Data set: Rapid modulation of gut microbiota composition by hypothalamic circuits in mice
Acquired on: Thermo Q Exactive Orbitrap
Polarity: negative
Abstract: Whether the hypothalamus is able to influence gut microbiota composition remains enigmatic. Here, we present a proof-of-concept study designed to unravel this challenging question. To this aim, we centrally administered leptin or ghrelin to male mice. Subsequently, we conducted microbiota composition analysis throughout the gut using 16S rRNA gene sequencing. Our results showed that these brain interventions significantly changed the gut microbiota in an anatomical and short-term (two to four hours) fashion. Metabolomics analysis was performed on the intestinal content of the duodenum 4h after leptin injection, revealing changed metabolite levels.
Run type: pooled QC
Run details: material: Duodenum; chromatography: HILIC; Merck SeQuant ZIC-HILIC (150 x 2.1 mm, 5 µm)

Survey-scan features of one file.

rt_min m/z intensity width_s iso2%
7.27 149.0465 4.9e5 39 -
7.27 178.8162 4.6e5 20 -
7.27 834.5289 3.4e5 13 -
7.27 160.0448 2.9e5 36 -
7.27 328.2242 2.7e5 13 -
7.27 180.8139 2.7e5 16 -
7.27 176.8183 2.6e5 20 -
7.27 300.9556 1.9e5 10 -
7.27 103.0048 1.8e5 69 -
7.27 133.0203 1.7e5 32 -
7.27 541.2638 1.6e5 10 -
7.27 418.0269 1.1e5 16 -
7.27 162.9836 8.8e4 62 -
7.27 72.9932 8.4e4 55 -
7.27 127.0162 8.1e4 62 -
7.27 118.0061 7.2e4 65 -
7.27 327.2332 5.2e4 45 -
7.33 126.9236 6.7e5 10 -
7.33 124.9256 6.5e5 13 -
7.33 222.7652 5.2e5 13 -
7.33 430.0112 4.9e5 10 -
7.33 428.0133 4.9e5 10 -
7.33 187.0386 4.8e5 13 -
7.33 224.7633 3.8e5 13 -
7.33 252.9353 3.0e5 16 -
7.33 254.9333 3.0e5 16 -
7.33 220.7672 2.3e5 13 -
7.33 287.6112 2.2e5 13 -
7.33 263.1399 1.8e5 13 -
7.33 205.0358 1.7e5 55 -
7.33 258.9819 1.4e5 10 -
7.33 308.0773 1.3e5 10 -
7.33 187.0985 6.6e4 58 -
7.33 812.5423 6.6e4 20 -
7.33 194.0831 6.3e4 36 -
7.33 106.0238 6.2e4 32 -
7.33 90.9887 5.2e4 36 -
7.33 221.0016 4.4e4 29 -
7.33 293.1759 3.3e4 32 -
7.38 142.9932 4.5e5 10 -
7.38 73.0296 3.9e5 32 -
7.38 305.0465 3.1e5 13 -
7.38 249.0074 3.0e5 16 -
7.38 135.0197 2.7e5 55 -
7.38 241.9801 2.3e5 20 -
7.38 302.0065 2.3e5 16 -
7.38 172.0990 1.6e5 42 -
7.38 177.0415 1.1e5 26 -
7.38 118.9054 8.1e4 45 -
7.38 156.0057 5.7e4 55 -
7.38 168.9822 5.3e4 16 -
7.38 145.0631 4.3e4 26 -
7.38 148.0251 4.1e4 19 -
7.38 173.0576 3.8e4 36 -
7.38 159.0317 3.2e4 16 -
7.43 152.9874 2.9e5 16 -
7.43 300.0089 2.8e5 13 -
7.43 133.0103 2.3e5 36 -
7.43 147.0309 2.2e5 39 -
7.43 182.9809 2.1e5 65 -
7.43 133.0208 2.0e5 36 -
7.43 80.9651 1.9e5 13 -
7.43 210.0447 1.9e5 13 -
7.43 331.0341 1.8e5 10 -
7.43 139.0082 1.8e5 10 -
7.43 182.0467 6.4e4 32 -
7.43 132.9745 4.9e4 52 -
7.43 133.0517 4.4e4 26 -
7.43 134.0506 4.3e4 36 -
7.49 132.8690 7.5e5 13 -
7.49 145.0154 7.2e5 20 -
7.49 503.1779 7.2e5 13 -
7.49 111.0101 6.9e5 23 -
7.49 256.0594 4.1e5 16 -
7.49 425.2772 2.5e5 13 -
7.49 220.0831 2.5e5 13 -
7.49 197.0134 1.6e5 13 -
7.49 138.0208 1.1e5 58 -
7.49 116.9085 7.3e4 55 -
7.49 159.0674 6.2e4 32 -
7.49 82.9465 6.0e4 52 -
7.49 196.0552 6.0e4 32 -
7.49 162.0241 5.3e4 20 -
7.49 140.0365 5.3e4 59 -
7.49 124.0416 3.9e4 20 -
7.54 128.9343 7.2e5 45 -
7.54 325.1076 7.1e5 10 -
7.54 135.9721 5.6e5 58 -
7.54 207.9948 3.6e5 16 -
7.54 320.9600 2.6e5 23 -
7.54 213.0078 2.2e5 10 -
7.54 360.1963 2.1e5 10 -
7.54 130.9312 1.2e5 42 -
7.54 242.0521 9.2e4 20 -
7.54 113.0006 9.0e4 58 -
7.54 137.0368 8.8e4 36 -
7.54 212.0418 8.4e4 20 -
7.54 215.0333 8.4e4 20 -
7.54 131.0725 6.6e4 69 -
7.54 69.0094 6.3e4 32 -
7.54 125.0368 5.7e4 32 -
7.60 146.0293 8.7e5 65 -
7.60 225.0079 7.9e5 10 -
7.60 86.0001 7.2e5 58 -
7.60 154.9997 5.3e5 58 -
7.60 187.0386 4.3e5 13 -
7.60 277.0653 4.3e5 13 -
7.60 305.0125 3.7e5 23 -
7.60 214.0575 3.3e5 10 -
7.60 169.0517 3.2e5 42 -
7.60 256.0195 3.0e5 23 -
7.60 182.9829 3.0e5 52 -
7.60 83.0255 2.0e5 58 -
7.60 273.0199 1.7e5 49 -
7.60 229.0059 1.6e5 55 -
7.60 189.0358 1.5e5 23 -
7.60 227.0089 1.0e5 13 -
7.60 100.0049 9.9e4 55 -
7.60 121.0308 9.2e4 62 -
7.60 338.9727 9.1e4 23 -
7.60 185.0231 8.9e4 26 -
7.60 190.0551 7.5e4 32 -
7.60 218.1038 7.3e4 26 -
7.60 142.9829 7.3e4 20 -
7.60 126.9063 7.1e4 32 -
7.60 202.1094 6.6e4 32 -
7.60 187.9425 6.4e4 29 -
7.60 96.9611 6.0e4 36 -
7.60 114.0209 5.5e4 29 -
7.60 245.0071 4.6e4 13 -
7.60 282.0549 4.5e4 20 -
7.60 224.1296 4.0e4 26 -
7.65 134.8664 8.9e5 36 -
7.65 80.9752 7.0e5 147 -
7.65 498.2889 6.9e5 13 -
7.65 68.9958 6.7e5 19 -
7.65 227.1407 4.6e5 23 -
7.65 136.8645 3.7e5 32 -
7.65 75.0089 3.3e5 42 -
7.65 66.0097 2.7e5 65 -
7.65 91.9906 2.1e5 16 -
7.65 182.9979 2.1e5 49 -
7.65 413.2772 1.8e5 13 -
7.65 399.2753 1.5e5 62 -
7.65 279.2329 1.5e5 55 -
7.65 421.1829 1.4e5 10 -
7.65 183.0052 1.0e5 32 -
7.65 250.0027 9.9e4 26 -
7.65 155.8752 9.4e4 26 -
7.65 253.0314 8.8e4 29 -
7.65 139.0049 8.8e4 59 -
7.65 150.0363 7.7e4 81 -
7.65 166.0156 7.4e4 62 -
7.65 124.0165 6.7e4 52 -
7.65 232.9318 6.5e4 32 -
7.65 84.0096 6.4e4 55 -
7.65 91.0226 5.7e4 39 -
7.71 660.3427 7.3e5 10 -
7.71 87.0093 3.8e5 45 -
7.71 161.0103 8.8e4 55 -
7.71 188.0571 6.2e4 58 -
7.71 156.0676 5.2e4 36 -
7.71 245.9473 3.8e4 29 -
7.76 204.1247 5.1e5 16 -
7.76 239.0775 3.7e5 13 -
7.76 91.0276 2.6e5 62 -
7.76 192.0347 2.4e5 23 -
7.76 295.6094 2.3e5 10 -
7.76 279.0357 7.9e4 19 -
7.76 73.9708 6.7e4 55 -
7.76 88.0045 5.9e4 62 -
7.76 375.2754 5.2e4 43 -
7.76 133.0569 4.7e4 52 -
7.81 302.9680 7.2e5 13 -
7.81 367.0521 6.9e5 13 -
7.81 174.0178 5.9e5 13 -
7.81 304.9650 4.6e5 13 -
7.81 690.3188 4.6e5 13 -
7.81 113.0257 3.2e5 26 -
7.81 207.0517 3.0e5 26 -
7.81 256.9489 1.9e5 19 -
7.81 338.9263 1.8e5 13 -
7.81 276.0359 1.8e5 23 -
7.81 336.9292 1.6e5 10 -
7.81 597.3042 1.1e5 16 -
7.81 127.0050 1.0e5 29 -
7.87 571.2898 8.5e5 16 -
7.87 184.9589 5.9e5 13 -
7.87 220.0831 3.5e5 23 -
7.87 245.9842 2.3e5 23 -
7.87 311.0621 1.6e5 13 -
7.87 321.0460 1.6e5 16 -
7.87 569.0974 9.7e4 13 -
7.87 248.0776 9.5e4 33 -
7.87 313.2386 6.2e4 58 -
7.87 150.9927 4.6e4 75 -
7.87 144.0314 4.4e4 75 -
7.87 110.0260 3.8e4 45 -
7.92 204.0307 7.7e5 10 -
7.92 71.0139 5.2e5 20 -
